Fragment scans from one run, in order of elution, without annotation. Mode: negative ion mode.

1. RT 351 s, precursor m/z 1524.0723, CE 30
# S, >30%
303.2337	750.5428
# M, 5-30%
85.4232	98.2553	235.2556	295.5472	304.2623	360.8820	383.8222	429.5887	600.8275

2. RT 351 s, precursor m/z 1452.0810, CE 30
# S, >30%
281.2487	303.2332	700.5297	750.5449
# M, 5-30%
78.9577	255.2333	304.2532	436.2813	464.3141
# W, <5%
196.0372	259.2433	281.2222	303.1963	446.3024

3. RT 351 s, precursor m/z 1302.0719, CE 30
# S, >30%
303.2331	750.5450
# M, 5-30%
259.2424	304.2508	464.3149
# W, <5%
78.9578	109.0427	163.9202	196.0383	236.0010	303.2730	397.1163	446.3042	477.2899	711.3925

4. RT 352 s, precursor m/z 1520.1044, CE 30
# S, >30%
283.2643	303.2328	304.2512	305.2500	750.5493	768.5468
# M, 5-30%
77.4871	79.8812	156.3523	162.0071	169.1660	179.7305	239.6352	255.2645	464.3176	712.3194	823.1086

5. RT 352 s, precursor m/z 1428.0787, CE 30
# S, >30%
281.2485	304.2320
# M, 5-30%
96.9220	304.2722	712.9767

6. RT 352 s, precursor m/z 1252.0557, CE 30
# S, >30%
281.2486	304.2477
# M, 5-30%
155.0266	204.0334	255.2313	265.7933	316.2310	612.2811	700.5336	705.8333	892.7050	1176.9231

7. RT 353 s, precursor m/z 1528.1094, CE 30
# S, >30%
303.2337	304.2450	329.2484	750.5432	776.5613
# M, 5-30%
71.5798	72.9802	105.3809	113.4826	116.5230	151.3177	168.0889	228.8529	248.2004	464.3131	713.6778

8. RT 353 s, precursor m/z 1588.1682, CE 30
# S, >30%
303.2334	304.2560
# M, 5-30%
76.3004	105.9487	126.7665	164.4482	304.0511	422.6366	498.9624	711.4308	750.5452	751.5490	856.6717

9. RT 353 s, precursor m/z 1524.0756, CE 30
# S, >30%
303.2331	304.2567	750.5431
# M, 5-30%
88.1772	93.3433	131.7607	187.3001	277.9129	446.2982	464.3134	469.5842	616.9374	712.8638	712.9926	1074.5957

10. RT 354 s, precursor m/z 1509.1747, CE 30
# S, >30%
303.2339	304.2525	750.5425
# M, 5-30%
72.7462	93.7860	123.1284	131.9184	170.3635	179.9701	210.4505	216.4650	234.1087	334.5892	613.7805	642.4099	705.2558	711.4510	797.8215	1034.2034

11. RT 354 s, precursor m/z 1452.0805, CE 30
# S, >30%
281.2486	303.2320	700.5294	750.5413
# M, 5-30%
244.3061	255.2327	304.2288	304.2687	464.3178

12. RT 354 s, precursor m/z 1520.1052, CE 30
# S, >30%
304.2437	305.2497
# M, 5-30%
95.0123	96.2203	303.2311	606.0978	711.4159	751.5369	906.9041

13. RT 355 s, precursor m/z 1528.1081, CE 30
# S, >30%
303.2336	304.2320	713.0324
# M, 5-30%
80.0617	92.1912	116.9604	171.9622	350.9985	750.5410	854.0448	900.9712	1039.5516

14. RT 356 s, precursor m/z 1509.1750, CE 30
# S, >30%
303.2321	304.2359	750.5428
# M, 5-30%
89.3488	117.2302	306.0109	446.8165	711.4763	1001.4596

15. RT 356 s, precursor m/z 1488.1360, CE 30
# S, >30%
281.2480	304.2601	726.5413
# M, 5-30%
70.9418	192.9377	279.2339	307.2645	323.0658	711.4338	957.5780

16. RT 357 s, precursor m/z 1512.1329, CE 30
# S, >30%
303.2314	304.2482	750.5427
# M, 5-30%
82.5014	169.1742	286.3064	297.8604	345.8434	390.5210	404.1552	464.3199	711.4509

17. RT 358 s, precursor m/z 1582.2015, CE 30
# S, >30%
255.2337	283.2642	304.2214	304.2596	746.5721
# M, 5-30%
89.4716	95.2631	172.4336	591.9329	985.8201	1038.2114

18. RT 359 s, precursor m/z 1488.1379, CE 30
# S, >30%
279.2326	726.5482
# M, 5-30%
161.0708	193.0017	281.2481	304.2348	307.2638	601.3842	1071.4419

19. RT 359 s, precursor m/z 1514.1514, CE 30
# S, >30%
279.2336	304.2364	726.5462
# M, 5-30%
116.2300	117.5265	181.9346	234.3788	245.0891	281.2477	303.2334

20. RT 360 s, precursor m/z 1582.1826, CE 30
# S, >30%
283.2637	304.2486	331.2643	794.5712
# M, 5-30%
81.9211	87.4694	94.8246	399.6980	544.5381	574.6880	707.5181	713.3580	1018.9549

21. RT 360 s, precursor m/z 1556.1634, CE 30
# S, >30%
283.2635	304.2540	305.2480	331.2634	794.5746
# M, 5-30%
110.5702	115.3953	160.6307	304.2175	427.1244	591.8223	711.4190	1363.4880	1407.7152

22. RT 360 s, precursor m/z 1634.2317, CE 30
# S, >30%
281.2482	304.2358	772.5825
# M, 5-30%
74.6260	97.4457	109.4579	130.5508	175.0132	175.6561	194.7760	227.3171	267.3206	283.2636	304.2726	400.8573	538.3789	551.4132	714.0574	714.2433	714.4944	876.8844	1094.6642	1353.8528

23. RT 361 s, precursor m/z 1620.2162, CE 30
# S, >30%
281.2496	304.2632
# M, 5-30%
82.1690	83.7817	108.0049	133.4013	148.4685	157.3687	319.3147	383.8259	543.4799	1556.4280

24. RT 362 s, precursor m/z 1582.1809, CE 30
# S, >30%
283.2642	331.2637	794.5684	795.5791
# M, 5-30%
177.8967	284.2682	304.2543	332.2676	352.6378	713.4731	827.2297	875.4276
# W, <5%
74.2528	222.4303

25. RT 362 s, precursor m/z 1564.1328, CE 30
# S, >30%
203.4216	304.2574	361.7113	711.4393
# M, 5-30%
94.8899	97.1759	108.8612	136.5877	372.8647	639.7535	685.0833

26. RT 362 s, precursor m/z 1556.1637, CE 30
# S, >30%
283.2634	305.2491	768.5552
# M, 5-30%
304.2558	713.3184
# W, <5%
71.4578	222.9070	272.2199	365.9305

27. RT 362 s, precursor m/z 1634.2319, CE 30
# S, >30%
281.2492	283.2642	304.2577	773.5861
# M, 5-30%
72.0625	90.6422	140.5909	141.8205	147.3699	153.9580	163.5211	174.4520	209.5535	271.6303	282.2518	417.5269	772.5792

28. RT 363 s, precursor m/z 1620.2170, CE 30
# S, >30%
281.2480	304.2517
# M, 5-30%
72.0958	102.4198	212.3436	239.6520	282.2523	283.2666	304.2162	401.7766	407.7810	410.6616	713.9869	772.5886	898.2993

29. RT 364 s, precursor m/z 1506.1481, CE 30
# S, >30%
269.2486	718.5416
# M, 5-30%
269.2788	304.2219	304.2620
# W, <5%
83.4511	91.3923	174.2985	217.6431	255.2331	268.9749	290.1462	309.3776	347.0439	404.9884	451.3856	453.6021	459.8563

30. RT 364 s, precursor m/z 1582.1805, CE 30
# S, >30%
304.2569	331.2643
# M, 5-30%
76.8390	77.7881	99.5486	100.9982	101.5857	169.7547	278.3491	283.2650	314.4948	332.2655	408.3205	418.9372	466.6311	795.5726

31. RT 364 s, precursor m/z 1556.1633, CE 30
# S, >30%
283.2654	304.2416	305.2487	768.5549
# M, 5-30%
79.1745	89.8224	109.5026	118.8296	220.0031	1169.4059

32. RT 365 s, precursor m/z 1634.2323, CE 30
# S, >30%
281.2489	304.2371
# M, 5-30%
75.9689	78.2218	79.2348	97.5937	101.3512	113.4385	711.4364	772.5881	875.5565	1191.7638

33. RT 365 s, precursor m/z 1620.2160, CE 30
# S, >30%
281.2478	304.2483
# M, 5-30%
91.4185	96.1514	154.6603	165.0222	241.6814	302.2158	468.8138	772.5760	1122.0333

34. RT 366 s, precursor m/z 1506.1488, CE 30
# S, >30%
269.2486	718.5384
# M, 5-30%
304.2621
# W, <5%
119.5536	122.7928	172.1879	173.1268	304.0414	463.2666	692.2445	711.3866

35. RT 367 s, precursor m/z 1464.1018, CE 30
# S, >30%
269.2494	281.2489	304.2403
# M, 5-30%
122.8305	283.2633	356.3766	712.5134	718.5379	744.5550	840.2276	894.5547

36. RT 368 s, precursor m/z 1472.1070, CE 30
# S, >30%
269.2484	304.2375	333.2777	711.3520
# M, 5-30%
188.1283	235.7991	526.7574

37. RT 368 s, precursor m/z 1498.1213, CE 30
# S, >30%
281.2490	283.2643	304.2335	333.2795	752.5630
# M, 5-30%
77.9761	304.2678	305.2492	311.1021	428.4986	590.3642	744.5469	821.8600

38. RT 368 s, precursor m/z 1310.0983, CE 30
# S, >30%
281.2494	304.2310	744.5528
# M, 5-30%
103.0021	158.8985	179.1053	271.8411	283.2632	402.7605	407.9268	485.9603	583.7233	712.7969	1039.5433	1158.0237

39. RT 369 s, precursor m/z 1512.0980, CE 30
# S, >30%
281.2484	283.2652
# M, 5-30%
167.7922	304.2444	744.5533	1091.4362	1310.2108

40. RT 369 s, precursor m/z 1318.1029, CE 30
# S, >30%
304.2535	333.2807	712.8737	752.5587
# M, 5-30%
267.0000

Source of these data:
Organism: Homo sapiens
Acquired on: Thermo Q Exactive HF hybrid Orbitrap
Treatment: fatty acid supplementation
Method: reversed phase C18, negative mode
Genotype: wild type
Mass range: highmz
Material: iPSC-derived cardiomyocytes
Time: 12 days
Dataset: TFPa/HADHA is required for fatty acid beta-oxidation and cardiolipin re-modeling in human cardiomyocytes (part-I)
